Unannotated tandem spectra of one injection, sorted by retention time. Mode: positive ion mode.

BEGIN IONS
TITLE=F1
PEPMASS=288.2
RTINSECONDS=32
181.1 7
191.1 16
202.1 3
209.1 100
219.1 3
227.1 38
237.1 34
247.1 11
255.1 9
265.1 39
283.2 5
END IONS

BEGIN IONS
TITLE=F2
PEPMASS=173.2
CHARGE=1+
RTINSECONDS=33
67.1 4
70.2 2
71.0 9
73.0 28
78.2 2
89.1 5
89.1 2
91.0 12
91.0 17
108.1 2
109.1 4
109.2 3
112.1 3
114.1 31
132.1 6
132.1 100
149.1 3
150.1 15
150.1 68
150.4 2
155.1 6
173.1 2
173.2 42
173.2 3
173.3 5
173.3 2
173.5 4
173.5 5
END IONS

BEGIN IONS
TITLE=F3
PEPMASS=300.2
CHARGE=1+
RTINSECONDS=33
62.1 4
146.0 19
164.0 59
173.5 10
174.0 69
181.1 3
182.1 5
191.1 5
192.1 93
196.1 4
198.1 8
205.1 7
208.1 4
209.1 29
210.1 3
215.1 9
218.1 4
224.1 9
227.1 9
232.1 9
236.1 63
237.1 44
254.1 100
255.1 12
259.1 6
260.2 8
268.5 3
277.2 52
END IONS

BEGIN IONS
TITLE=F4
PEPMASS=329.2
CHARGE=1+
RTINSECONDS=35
99.1 3
209.1 14
227.1 77
228.1 2
237.1 9
247.1 2
250.2 6
255.1 37
265.1 33
278.2 3
283.2 100
284.2 5
288.2 3
306.2 8
END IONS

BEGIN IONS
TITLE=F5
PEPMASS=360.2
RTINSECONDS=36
83.7 6
86.3 5
93.5 5
97.8 6
132.9 5
147.0 6
173.5 16
173.6 6
195.6 5
209.1 9
210.2 6
219.1 7
237.1 25
247.1 97
259.7 6
263.1 6
265.1 7
275.1 25
281.1 12
291.1 10
295.8 6
299.1 24
309.1 100
310.1 9
319.1 66
320.1 12
327.1 13
337.1 27
END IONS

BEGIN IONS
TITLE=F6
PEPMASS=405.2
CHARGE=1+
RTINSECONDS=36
74.7 4
75.7 4
94.0 4
125.1 4
173.5 14
174.7 5
184.9 4
202.1 7
220.1 11
247.1 8
265.1 5
275.1 9
282.1 12
292.1 16
309.1 29
310.1 42
319.1 29
320.1 9
327.1 17
337.1 100
338.1 20
341.1 4
341.5 4
355.2 15
359.2 4
360.2 9
364.2 11
382.2 69
END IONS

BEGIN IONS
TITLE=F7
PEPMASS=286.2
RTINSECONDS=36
65.9 4
66.3 4
69.1 4
72.6 4
75.6 4
80.2 4
146.9 6
171.0 5
173.5 15
179.1 8
189.1 12
189.2 5
191.5 4
207.1 100
209.2 7
217.1 9
225.1 41
227.2 13
235.1 26
236.1 6
245.1 7
245.1 7
251.4 6
253.1 6
263.1 43
268.2 5
269.5 5
281.2 5
END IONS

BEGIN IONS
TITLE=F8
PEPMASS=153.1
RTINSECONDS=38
55.1 7
56.0 7
71.0 95
71.0 28
79.1 7
89.0 74
89.1 14
91.1 7
93.2 16
97.1 8
98.1 30
100.6 19
107.1 13
107.1 22
107.2 7
109.1 8
109.6 59
112.1 100
112.1 13
116.1 7
118.1 10
123.2 6
130.1 64
136.1 8
153.1 14
153.2 9
153.2 24
153.3 8
END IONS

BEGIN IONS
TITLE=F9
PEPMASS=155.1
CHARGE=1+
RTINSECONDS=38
73.0 95
73.1 3
91.0 81
109.1 19
114.1 100
132.1 65
150.1 6
155.1 9
155.3 6
END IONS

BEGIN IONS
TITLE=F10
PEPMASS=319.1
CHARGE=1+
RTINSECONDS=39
89.1 7
114.1 6
173.5 7
173.5 6
188.1 8
199.1 33
203.0 5
209.1 11
216.1 5
219.0 7
219.1 5
227.1 36
237.1 11
237.1 11
245.1 41
247.1 39
250.1 26
254.1 6
255.1 100
268.2 25
273.1 56
278.1 6
278.2 16
278.2 11
281.1 5
296.2 22
299.1 12
309.1 24
END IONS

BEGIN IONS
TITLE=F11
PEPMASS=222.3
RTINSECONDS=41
55.0 6
58.1 17
71.0 10
89.0 6
91.1 12
107.2 3
112.1 100
113.1 11
118.2 4
119.2 15
130.1 53
131.1 5
135.2 11
135.3 6
140.1 35
141.1 5
153.1 7
154.1 4
158.1 57
159.1 8
163.2 9
163.3 3
173.5 8
178.3 12
181.2 6
181.3 45
222.3 38
222.4 3
END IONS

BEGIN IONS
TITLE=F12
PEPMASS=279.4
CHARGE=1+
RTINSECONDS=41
62.0 13
78.1 14
85.0 16
92.4 16
92.7 15
118.1 17
122.7 14
143.9 15
149.2 30
149.2 14
150.2 34
166.0 18
173.5 54
189.1 17
194.1 36
217.1 22
219.3 55
220.3 100
230.1 20
235.1 22
240.1 25
240.1 52
END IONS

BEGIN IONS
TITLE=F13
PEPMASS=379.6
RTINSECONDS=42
71.2 5
105.1 7
173.5 3
173.5 4
204.3 5
232.3 81
233.3 9
250.3 100
251.3 14
379.6 2
END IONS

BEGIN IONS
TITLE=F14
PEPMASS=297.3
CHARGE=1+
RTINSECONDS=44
85.0 6
159.1 3
161.3 3
173.5 4
177.1 3
177.1 4
195.1 47
205.1 3
215.1 3
218.2 4
223.2 26
233.2 27
251.2 100
252.2 5
256.2 3
256.5 8
274.2 13
297.5 11
END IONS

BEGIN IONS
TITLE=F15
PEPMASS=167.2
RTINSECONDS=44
57.0 9
57.1 3
75.1 4
85.0 100
103.1 2
103.1 23
121.1 10
126.1 5
139.1 2
144.1 5
149.2 4
167.3 2
END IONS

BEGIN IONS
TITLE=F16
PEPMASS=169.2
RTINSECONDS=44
69.1 9
81.2 4
82.1 11
87.1 20
95.2 3
98.1 2
100.1 51
105.1 25
109.2 4
110.1 17
118.2 57
128.1 100
136.2 9
146.2 57
151.2 2
164.2 4
169.3 4
169.3 2
END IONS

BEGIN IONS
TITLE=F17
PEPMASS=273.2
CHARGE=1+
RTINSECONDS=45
91.1 100
165.1 3
173.5 4
205.2 11
273.4 5
273.4 27
273.5 3
END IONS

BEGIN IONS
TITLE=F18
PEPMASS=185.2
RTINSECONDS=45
57.0 4
85.0 100
103.1 22
116.1 2
117.1 3
118.1 5
121.1 8
126.1 5
134.1 3
144.1 11
162.2 7
173.5 2
185.3 10
END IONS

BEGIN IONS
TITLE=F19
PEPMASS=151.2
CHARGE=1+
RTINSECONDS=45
67.1 13
69.1 7
78.1 39
81.2 8
82.1 19
87.1 34
87.1 100
89.1 17
89.6 12
93.2 16
95.2 8
96.1 12
98.6 27
100.1 81
105.1 55
105.2 10
109.2 7
110.1 23
114.1 45
118.2 11
123.1 8
123.2 14
128.1 94
132.1 12
146.8 8
146.9 11
151.2 9
151.3 7
END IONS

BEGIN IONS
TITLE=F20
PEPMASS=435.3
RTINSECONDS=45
66.1 3
66.8 2
70.9 3
82.2 3
91.1 100
93.1 4
111.6 3
136.2 3
173.5 18
185.1 6
211.9 3
221.2 94
289.2 81
299.4 11
323.5 3
326.2 3
332.3 3
391.2 3
394.7 3
END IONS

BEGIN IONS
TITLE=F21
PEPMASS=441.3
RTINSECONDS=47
91.1 100
115.2 2
159.1 53
173.5 2
227.2 35
237.1 9
261.2 3
277.4 4
278.4 3
279.4 6
293.2 3
305.2 7
305.2 2
335.3 5
395.4 33
396.4 2
413.4 5
441.6 77
END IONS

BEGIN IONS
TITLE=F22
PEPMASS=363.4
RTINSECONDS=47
81.0 1
91.1 19
159.1 10
199.2 1
227.2 5
271.3 7
363.3 1
363.4 100
363.4 1
END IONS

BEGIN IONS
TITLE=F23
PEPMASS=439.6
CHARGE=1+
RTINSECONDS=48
277.4 19
278.4 1
375.4 1
439.5 1
439.5 1
439.6 100
END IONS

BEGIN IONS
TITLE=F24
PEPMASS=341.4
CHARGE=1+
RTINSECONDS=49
115.2 100
116.2 3
149.2 10
213.2 6
231.2 29
249.3 25
341.4 55
END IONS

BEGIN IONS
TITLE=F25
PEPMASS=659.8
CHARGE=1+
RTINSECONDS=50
85.1 2
93.1 12
97.1 2
115.2 28
127.2 2
145.2 3
149.2 3
163.2 3
173.5 2
173.5 3
191.2 6
231.2 10
249.3 9
265.3 4
277.4 2
319.4 22
341.4 100
342.4 12
363.4 2
601.8 5
END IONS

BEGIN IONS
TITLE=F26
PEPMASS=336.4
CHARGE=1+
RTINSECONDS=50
75.1 51
81.1 6
85.1 8
93.1 100
94.2 2
97.1 3
99.1 7
109.1 21
110.1 6
110.2 5
127.2 26
191.2 59
192.2 2
209.2 23
226.3 4
227.2 3
244.3 2
265.3 18
277.4 7
319.4 9
336.4 5
END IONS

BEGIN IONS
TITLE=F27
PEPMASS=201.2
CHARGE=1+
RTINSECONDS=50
57.0 4
60.1 3
70.1 4
73.0 3
114.1 12
115.1 4
116.1 44
132.1 100
133.1 3
134.1 5
138.1 3
140.2 9
142.1 4
142.2 7
150.1 20
155.3 10
156.1 4
160.1 30
170.2 8
173.5 5
178.1 4
178.2 9
183.3 4
183.3 6
184.3 3
201.3 4
201.3 57
201.4 4
END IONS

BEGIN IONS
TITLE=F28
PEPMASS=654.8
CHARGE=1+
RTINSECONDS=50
93.1 88
97.1 6
99.4 6
110.2 11
127.2 7
136.2 6
146.8 9
146.9 7
146.9 6
173.5 11
182.1 6
191.2 35
209.2 18
226.3 9
244.3 8
244.7 5
260.0 6
265.3 24
310.8 6
314.4 13
319.4 72
320.4 7
327.6 6
336.4 11
336.4 100
337.4 9
341.7 6
376.7 6
END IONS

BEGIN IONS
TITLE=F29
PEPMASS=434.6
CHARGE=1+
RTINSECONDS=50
73.1 9
75.1 33
85.1 68
86.1 2
91.1 65
93.1 92
97.1 46
99.1 5
103.1 3
115.2 4
117.2 2
127.2 58
128.2 3
145.2 3
145.2 76
146.2 3
163.2 100
164.2 5
173.3 3
173.5 2
237.3 3
255.4 64
256.4 6
325.4 5
337.4 3
375.4 2
397.4 3
399.4 2
END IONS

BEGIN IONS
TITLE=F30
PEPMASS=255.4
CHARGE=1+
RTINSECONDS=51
57.1 56
61.1 100
69.1 7
73.1 34
75.1 41
85.1 98
91.1 98
93.1 56
95.2 4
97.1 48
99.1 6
115.2 4
123.2 13
127.2 27
145.2 34
163.2 18
173.5 6
191.2 9
207.3 17
219.3 9
237.3 4
237.4 5
237.4 5
255.4 49
255.4 9
255.4 37
255.4 6
255.4 7
END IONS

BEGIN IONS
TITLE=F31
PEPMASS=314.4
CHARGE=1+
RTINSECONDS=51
97.1 43
136.2 100
137.2 2
143.2 3
164.2 6
178.2 3
179.2 2
296.4 5
314.4 13
314.5 4
END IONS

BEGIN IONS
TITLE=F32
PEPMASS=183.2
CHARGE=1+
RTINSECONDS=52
57.0 18
73.0 11
91.0 8
98.1 6
114.1 100
119.1 2
119.1 8
132.1 19
137.2 2
142.1 16
142.1 2
160.1 7
165.3 3
183.3 14
183.3 7
END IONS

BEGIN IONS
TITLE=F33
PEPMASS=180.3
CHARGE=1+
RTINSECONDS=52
56.1 2
57.0 3
57.0 12
58.0 1
70.1 3
73.0 2
88.1 6
91.0 2
98.1 3
99.1 1
107.2 5
108.2 3
114.1 8
116.1 2
117.1 3
120.2 9
121.2 2
122.2 4
123.2 2
132.1 2
134.2 6
140.1 1
152.2 2
162.3 11
165.2 2
180.2 11
180.3 100
180.3 7
END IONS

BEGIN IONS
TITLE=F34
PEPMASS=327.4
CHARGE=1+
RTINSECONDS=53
66.9 4
95.1 7
95.1 5
99.1 4
99.1 27
152.2 4
153.2 8
161.3 5
173.5 8
175.2 5
183.3 4
225.1 19
226.1 6
233.3 15
251.3 10
253.1 10
254.1 4
263.1 7
281.2 19
281.2 6
282.2 7
286.4 100
287.1 4
304.2 5
327.4 71
327.5 7
327.5 7
327.6 6
END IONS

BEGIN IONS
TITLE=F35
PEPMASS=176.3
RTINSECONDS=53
56.0 4
56.1 26
58.1 8
59.1 5
60.0 4
60.1 17
74.9 4
84.1 99
85.0 6
86.1 6
98.2 13
112.9 4
116.2 41
130.2 5
135.1 6
135.2 8
144.2 22
146.8 5
151.1 5
158.3 8
173.5 11
176.2 9
176.3 5
176.3 24
176.3 100
END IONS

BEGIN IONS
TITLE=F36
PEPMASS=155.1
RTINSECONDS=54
73.0 100
73.1 8
91.0 80
95.1 2
105.1 2
109.1 17
114.1 96
114.2 4
132.1 65
137.2 2
146.1 2
150.1 5
155.1 10
155.3 13
155.3 11
END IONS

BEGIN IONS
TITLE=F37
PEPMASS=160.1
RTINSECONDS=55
57.0 17
60.1 11
71.0 5
73.0 29
80.9 2
90.1 2
91.0 14
101.2 3
109.1 3
114.1 35
116.1 6
132.1 100
132.8 2
134.1 6
143.1 2
146.1 3
150.1 56
155.1 5
160.1 3
160.2 4
END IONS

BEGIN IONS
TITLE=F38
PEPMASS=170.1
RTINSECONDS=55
55.1 3
56.0 35
83.2 3
89.1 2
93.1 4
97.1 26
114.1 3
115.1 100
125.1 2
129.1 54
138.1 6
147.1 18
152.2 2
170.1 2
170.2 3
170.3 18
170.3 3
END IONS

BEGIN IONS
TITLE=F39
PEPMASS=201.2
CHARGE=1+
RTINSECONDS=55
57.0 3
60.1 3
73.0 4
91.0 3
114.1 8
116.1 17
132.1 100
133.1 3
134.1 8
146.1 2
150.1 56
155.1 4
156.1 5
160.1 17
164.2 3
173.2 12
178.1 3
178.2 24
201.2 2
END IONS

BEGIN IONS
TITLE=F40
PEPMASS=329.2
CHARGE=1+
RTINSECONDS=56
99.1 7
173.0 2
191.1 13
209.1 69
210.1 2
219.1 5
227.1 25
237.1 35
247.1 24
255.1 8
265.1 100
266.1 5
283.2 16
288.2 3
END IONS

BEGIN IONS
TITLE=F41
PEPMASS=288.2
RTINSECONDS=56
173.5 8
181.1 7
199.1 2
209.1 19
227.1 100
232.1 3
237.1 7
250.2 10
255.1 27
265.1 11
283.2 36
288.4 2
END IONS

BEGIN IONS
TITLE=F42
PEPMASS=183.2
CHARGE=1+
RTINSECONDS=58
57.0 13
60.0 3
73.0 21
91.0 11
109.1 2
114.1 100
119.1 12
132.1 61
142.1 13
142.1 4
155.1 9
160.1 21
183.2 2
END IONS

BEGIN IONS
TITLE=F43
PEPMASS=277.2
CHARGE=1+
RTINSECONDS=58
57.4 4
72.1 4
83.2 4
89.4 4
91.3 4
92.5 4
99.3 4
103.1 4
104.3 4
112.0 13
114.1 16
146.0 25
149.2 4
164.0 90
173.5 8
174.0 67
182.1 6
192.1 100
194.1 7
198.1 10
202.8 5
210.1 5
215.1 8
224.1 7
236.1 64
254.1 98
277.2 24
277.5 4
END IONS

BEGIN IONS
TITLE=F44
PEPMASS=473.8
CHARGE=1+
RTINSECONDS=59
97.1 3
101.3 3
113.2 3
136.9 4
173.5 22
176.1 4
200.3 19
230.3 4
233.7 4
239.5 4
255.9 3
302.9 4
336.2 4
420.0 4
473.8 100
END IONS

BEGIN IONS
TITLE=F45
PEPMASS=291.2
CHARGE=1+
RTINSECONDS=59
105.1 15
118.9 4
139.9 4
146.0 10
164.0 50
165.1 4
166.7 4
170.0 5
173.5 15
174.0 39
188.1 12
192.1 47
198.1 5
204.3 27
206.6 4
215.1 4
222.3 4
227.1 15
232.3 100
236.1 62
250.1 42
250.3 43
254.1 87
259.1 6
268.2 48
273.2 16
277.2 13
291.2 11
END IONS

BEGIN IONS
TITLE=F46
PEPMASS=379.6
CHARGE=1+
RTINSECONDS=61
71.2 6
105.1 5
173.5 5
204.3 4
232.3 2
232.3 84
233.3 11
250.3 100
251.3 15
END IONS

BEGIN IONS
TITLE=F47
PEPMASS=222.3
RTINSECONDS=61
55.0 7
58.1 34
71.0 6
91.1 20
96.1 8
112.1 100
113.1 6
118.2 8
119.2 37
130.1 19
135.2 22
135.3 5
140.1 51
141.1 8
149.1 5
158.1 24
159.1 5
163.2 6
173.5 5
176.3 5
178.3 31
181.3 32
190.2 5
204.3 8
222.3 6
222.3 91
222.4 10
222.4 16
END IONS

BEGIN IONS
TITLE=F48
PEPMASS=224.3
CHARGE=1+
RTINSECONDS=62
57.0 7
58.1 5
60.1 3
73.0 11
79.1 6
91.0 6
91.1 4
93.2 23
95.1 2
114.1 100
119.2 3
121.2 9
132.1 51
142.1 35
155.1 5
156.1 5
160.1 55
165.2 15
178.1 3
183.2 5
201.2 3
224.4 38
END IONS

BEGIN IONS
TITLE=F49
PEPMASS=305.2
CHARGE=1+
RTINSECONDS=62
125.1 5
143.2 12
146.0 10
152.2 5
164.0 38
173.5 12
174.0 37
191.1 6
192.1 48
198.1 5
202.1 6
209.1 24
215.1 4
220.2 8
227.1 7
236.1 60
236.2 4
237.1 8
241.1 8
254.1 100
255.1 4
259.1 12
264.1 8
265.1 20
277.2 20
282.2 15
283.2 4
305.5 4
END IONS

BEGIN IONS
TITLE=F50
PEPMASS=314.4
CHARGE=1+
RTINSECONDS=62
97.1 40
136.2 100
137.2 2
143.2 2
164.2 6
178.2 3
179.2 2
268.2 2
296.4 5
314.4 13
314.5 2
END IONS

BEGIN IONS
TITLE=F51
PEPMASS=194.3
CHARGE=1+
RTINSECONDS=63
58.1 16
71.0 10
71.0 3
89.0 10
107.1 1
107.2 10
108.2 1
110.1 2
112.1 27
130.1 19
134.2 2
135.2 61
135.2 1
136.2 3
143.1 1
148.2 1
148.3 2
149.2 2
153.1 3
171.1 2
173.5 3
176.2 2
176.3 3
179.3 2
194.3 8
194.3 100
194.3 1
END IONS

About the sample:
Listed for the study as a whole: Synechococcus, environmental samples
Instrument: Orbitrap ID-X
This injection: material: algal extract; extract: PPL solid-phase extraction; method: Orbitrap ID-X, positive mode, MS2
Title: DOM Interlab-LCMS 2021 - lab13
Accession: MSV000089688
